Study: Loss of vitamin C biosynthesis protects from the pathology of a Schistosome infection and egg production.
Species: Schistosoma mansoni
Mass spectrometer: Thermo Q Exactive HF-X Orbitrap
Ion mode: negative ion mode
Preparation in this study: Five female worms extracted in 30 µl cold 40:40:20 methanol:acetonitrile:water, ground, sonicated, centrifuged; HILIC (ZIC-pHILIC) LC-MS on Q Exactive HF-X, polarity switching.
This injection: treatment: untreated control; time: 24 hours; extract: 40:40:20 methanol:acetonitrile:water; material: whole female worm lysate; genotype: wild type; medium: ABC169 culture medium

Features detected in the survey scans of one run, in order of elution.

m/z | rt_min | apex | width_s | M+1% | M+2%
134.866 | 6.94 | 3.7e5 | 11 | - | -
247.040 | 6.94 | 3.3e5 | 14 | - | -
136.863 | 6.94 | 3.3e5 | 10 | - | -
94.964 | 6.94 | 3.0e5 | 6 | - | -
173.093 | 6.94 | 2.8e5 | 8 | - | -
277.060 | 6.94 | 2.6e5 | 10 | - | -
152.939 | 6.94 | 1.9e5 | 11 | - | -
161.057 | 6.94 | 1.5e5 | 8 | - | -
136.892 | 6.94 | 1.3e5 | 9 | - | -
164.836 | 6.94 | 1.2e5 | 6 | - | -
140.986 | 6.94 | 1.2e5 | 42 | - | -
127.897 | 6.94 | 1.1e5 | 5 | - | -
170.792 | 6.94 | 1.1e5 | 8 | - | -
137.967 | 6.94 | 1.0e5 | 6 | - | -
184.061 | 6.94 | 1.0e5 | 13 | - | -
154.966 | 6.94 | 9.9e4 | 27 | - | -
279.099 | 7.00 | 1.8e5 | 9 | - | -
144.066 | 7.00 | 1.6e5 | 8 | - | -
241.094 | 7.00 | 9.9e4 | 15 | - | -
88.040 | 7.06 | 2.1e6 | 6 | - | -
164.039 | 7.06 | 6.1e5 | 9 | - | -
397.116 | 7.06 | 1.6e5 | 15 | - | -
79.957 | 7.08 | 6.1e5 | 3 | - | -
255.239 | 7.08 | 1.7e5 | 11 | - | -
238.095 | 7.10 | 2.1e6 | 5 | - | -
105.019 | 7.10 | 1.2e6 | 10 | - | -
239.087 | 7.10 | 1.0e6 | 5 | - | -
114.033 | 7.10 | 2.4e5 | 26 | - | -
94.998 | 7.10 | 2.1e5 | 8 | - | -
237.158 | 7.10 | 1.9e5 | 6 | - | -
232.979 | 7.10 | 1.5e5 | 24 | - | -
122.025 | 7.11 | 2.4e5 | 16 | - | -
255.309 | 7.11 | 2.0e5 | 35 | - | -
255.225 | 7.11 | 1.8e5 | 6 | - | -
283.255 | 7.11 | 1.5e5 | 11 | - | -
179.059 | 7.13 | 9.9e4 | 8 | - | -
293.069 | 7.15 | 2.2e5 | 15 | - | -
180.067 | 7.17 | 3.1e6 | 5 | - | -
166.054 | 7.17 | 1.0e6 | 6 | - | -
203.083 | 7.17 | 1.0e6 | 3 | - | -
134.865 | 7.17 | 7.7e5 | 7 | - | -
227.104 | 7.17 | 3.8e5 | 7 | - | -
196.065 | 7.17 | 3.0e5 | 11 | - | -
311.169 | 7.17 | 2.9e5 | 7 | - | -
215.067 | 7.17 | 2.9e5 | 7 | - | -
192.067 | 7.17 | 2.3e5 | 25 | - | -
154.947 | 7.17 | 2.2e5 | 12 | - | -
136.863 | 7.17 | 2.2e5 | 8 | - | -
248.973 | 7.17 | 1.7e5 | 10 | - | -
176.981 | 7.17 | 1.5e5 | 5 | - | -
127.076 | 7.17 | 1.3e5 | 23 | - | -
156.991 | 7.19 | 1.8e6 | 26 | - | -
270.102 | 7.19 | 5.5e5 | 24 | - | -
171.066 | 7.19 | 4.8e5 | 16 | - | -
164.981 | 7.19 | 2.8e5 | 9 | - | -
215.013 | 7.19 | 2.4e5 | 3 | - | -
169.098 | 7.19 | 2.2e5 | 9 | - | -
284.125 | 7.19 | 2.0e5 | 7 | - | -
109.041 | 7.19 | 1.9e5 | 11 | - | -
784.150 | 7.19 | 1.8e5 | 8 | - | -
155.037 | 7.19 | 1.4e5 | 11 | - | -
214.975 | 7.21 | 1.3e6 | 6 | - | -
332.146 | 7.21 | 7.5e5 | 7 | - | -
283.030 | 7.21 | 6.9e5 | 12 | - | -
275.054 | 7.21 | 4.1e5 | 9 | - | -
222.135 | 7.21 | 3.1e5 | 14 | - | -
361.007 | 7.21 | 2.4e5 | 11 | - | -
211.084 | 7.21 | 1.9e5 | 11 | - | -
258.921 | 7.21 | 1.6e5 | 8 | - | -
119.011 | 7.21 | 1.6e5 | 9 | - | -
129.092 | 7.21 | 1.3e5 | 13 | - | -
154.966 | 7.21 | 1.3e5 | 9 | - | -
76.970 | 7.21 | 1.3e5 | 9 | - | -
162.056 | 7.21 | 1.2e5 | 15 | - | -
168.836 | 7.23 | 1.4e6 | 10 | - | -
319.006 | 7.23 | 7.0e5 | 12 | - | -
232.094 | 7.23 | 6.5e5 | 9 | - | -
131.035 | 7.23 | 5.4e5 | 17 | - | -
547.168 | 7.23 | 3.7e5 | 15 | - | -
89.009 | 7.23 | 2.7e5 | 23 | - | -
95.025 | 7.23 | 2.3e5 | 19 | - | -
157.050 | 7.23 | 2.0e5 | 11 | - | -
277.051 | 7.23 | 1.5e5 | 7 | - | -
159.066 | 7.23 | 1.4e5 | 13 | - | -
483.918 | 7.23 | 1.3e5 | 8 | - | -
172.958 | 7.25 | 7.6e5 | 11 | - | -
208.935 | 7.25 | 6.6e5 | 9 | - | -
137.987 | 7.25 | 5.7e5 | 24 | - | -
156.998 | 7.25 | 3.4e5 | 12 | - | -
282.033 | 7.25 | 3.0e5 | 8 | - | -
165.014 | 7.25 | 2.7e5 | 8 | - | -
210.932 | 7.25 | 2.6e5 | 8 | - | -
136.991 | 7.25 | 2.4e5 | 15 | - | -
127.897 | 7.25 | 2.0e5 | 19 | - | -
176.826 | 7.25 | 1.9e5 | 15 | - | -
251.918 | 7.25 | 1.8e5 | 8 | - | -
302.136 | 7.25 | 1.8e5 | 10 | - | -
239.060 | 7.25 | 1.3e5 | 6 | - | -
367.236 | 7.25 | 1.3e5 | 13 | - | -
130.051 | 7.27 | 2.2e6 | 11 | - | -
187.097 | 7.27 | 7.9e5 | 9 | - | -
290.088 | 7.27 | 4.3e5 | 9 | - | -
242.052 | 7.27 | 3.9e5 | 19 | - | -
143.108 | 7.27 | 2.2e5 | 12 | - | -
368.002 | 7.27 | 1.5e5 | 10 | - | -
425.960 | 7.27 | 1.3e5 | 10 | - | -
323.079 | 7.28 | 2.2e6 | 9 | - | -
322.083 | 7.28 | 7.7e5 | 8 | - | -
95.014 | 7.28 | 3.8e5 | 10 | - | -
156.005 | 7.28 | 2.8e5 | 10 | - | -
132.954 | 7.28 | 2.7e5 | 11 | - | -
122.024 | 7.28 | 2.6e5 | 5 | - | -
295.007 | 7.28 | 2.3e5 | 8 | - | -
239.082 | 7.28 | 1.6e5 | 15 | - | -
201.125 | 7.28 | 1.6e5 | 15 | - | -
546.172 | 7.28 | 1.3e5 | 9 | - | -
245.119 | 7.28 | 1.1e5 | 6 | - | -
215.090 | 7.30 | 1.3e6 | 10 | - | -
315.094 | 7.30 | 2.1e5 | 9 | - | -
299.063 | 7.30 | 2.1e5 | 8 | - | -
181.060 | 7.30 | 2.0e5 | 17 | - | -
72.993 | 7.32 | 6.7e5 | 22 | - | -
287.052 | 7.32 | 4.9e5 | 9 | - | -
99.009 | 7.32 | 4.0e5 | 10 | - | -
321.004 | 7.32 | 3.0e5 | 11 | - | -
318.096 | 7.32 | 3.0e5 | 11 | - | -
215.015 | 7.32 | 2.5e5 | 14 | - | -
215.045 | 7.32 | 2.5e5 | 16 | - | -
111.009 | 7.32 | 2.4e5 | 8 | - | -
217.119 | 7.32 | 2.4e5 | 7 | - | -
609.130 | 7.32 | 2.2e5 | 8 | - | -
309.171 | 7.32 | 2.0e5 | 8 | - | -
253.217 | 7.32 | 1.7e5 | 19 | - | -
88.055 | 7.34 | 2.4e6 | 6 | - | -
214.973 | 7.34 | 1.4e6 | 11 | - | -
240.081 | 7.34 | 6.1e5 | 17 | - | -
111.020 | 7.34 | 4.3e5 | 9 | - | -
118.048 | 7.34 | 3.2e5 | 8 | - | -
176.009 | 7.34 | 2.3e5 | 10 | - | -
253.915 | 7.34 | 1.9e5 | 10 | - | -
191.067 | 7.36 | 2.3e6 | 8 | - | -
215.028 | 7.36 | 1.3e6 | 14 | - | -
375.154 | 7.36 | 1.0e6 | 8 | - | -
78.959 | 7.36 | 8.7e5 | 11 | - | -
168.043 | 7.36 | 8.7e5 | 11 | - | -
131.035 | 7.36 | 7.6e5 | 14 | - | -
219.034 | 7.36 | 7.4e5 | 20 | - | -
171.006 | 7.36 | 7.1e5 | 9 | - | -
217.024 | 7.36 | 6.8e5 | 22 | - | -
216.970 | 7.36 | 5.0e5 | 16 | - | -
256.096 | 7.36 | 4.7e5 | 6 | - | -
152.996 | 7.36 | 4.6e5 | 15 | - | -
112.016 | 7.36 | 4.4e5 | 14 | - | -
125.024 | 7.36 | 3.8e5 | 23 | - | -
806.277 | 7.36 | 3.6e5 | 9 | - | -
197.022 | 7.36 | 2.3e5 | 19 | - | -
212.075 | 7.36 | 2.2e5 | 7 | - | -
366.005 | 7.36 | 2.2e5 | 20 | - | -
145.999 | 7.36 | 2.0e5 | 11 | - | -
345.143 | 7.38 | 3.2e6 | 9 | 11 | -
298.114 | 7.38 | 1.4e6 | 10 | - | -
88.056 | 7.38 | 1.2e6 | 5 | - | -
72.009 | 7.38 | 6.8e5 | 9 | - | -
161.057 | 7.38 | 6.7e5 | 8 | - | -
549.174 | 7.38 | 5.7e5 | 10 | - | -
236.078 | 7.38 | 5.2e5 | 9 | - | -
217.025 | 7.38 | 3.6e5 | 20 | - | -
173.082 | 7.38 | 3.3e5 | 12 | - | -
255.239 | 7.38 | 3.2e5 | 10 | - | -
243.077 | 7.38 | 2.8e5 | 8 | - | -
402.164 | 7.38 | 2.5e5 | 8 | - | -
607.133 | 7.38 | 2.4e5 | 16 | - | -
132.946 | 7.38 | 1.8e5 | 10 | - | -
255.157 | 7.38 | 1.8e5 | 30 | - | -
113.002 | 7.38 | 1.5e5 | 7 | - | -
88.037 | 7.40 | 2.4e6 | 5 | 12 | -
161.045 | 7.40 | 2.4e6 | 22 | 12 | -
167.021 | 7.40 | 2.4e6 | 9 | 7 | -
165.040 | 7.40 | 8.6e5 | 12 | - | -
170.043 | 7.40 | 7.7e5 | 18 | - | -
573.115 | 7.40 | 7.4e5 | 11 | - | -
352.028 | 7.40 | 3.2e5 | 18 | - | -
200.054 | 7.40 | 2.4e5 | 16 | - | -
300.491 | 7.40 | 2.0e5 | 24 | - | -
213.150 | 7.40 | 1.9e5 | 23 | - | -
71.015 | 7.40 | 1.8e5 | 12 | - | -
362.103 | 7.40 | 1.4e5 | 14 | - | -
267.072 | 7.40 | 1.4e5 | 11 | - | -
77.882 | 7.40 | 1.4e5 | 29 | - | -
245.043 | 7.42 | 2.0e6 | 8 | - | -
143.035 | 7.42 | 1.9e6 | 22 | - | -
85.029 | 7.42 | 9.6e5 | 22 | - | -
165.015 | 7.42 | 7.4e5 | 6 | - | -
89.037 | 7.42 | 6.2e5 | 14 | - | -
221.067 | 7.42 | 4.6e5 | 19 | - | -
350.031 | 7.42 | 4.2e5 | 18 | - | -
186.017 | 7.42 | 3.7e5 | 12 | - | -
306.100 | 7.42 | 3.7e5 | 18 | - | -
86.025 | 7.42 | 2.8e5 | 40 | - | -
353.090 | 7.42 | 2.7e5 | 16 | - | -
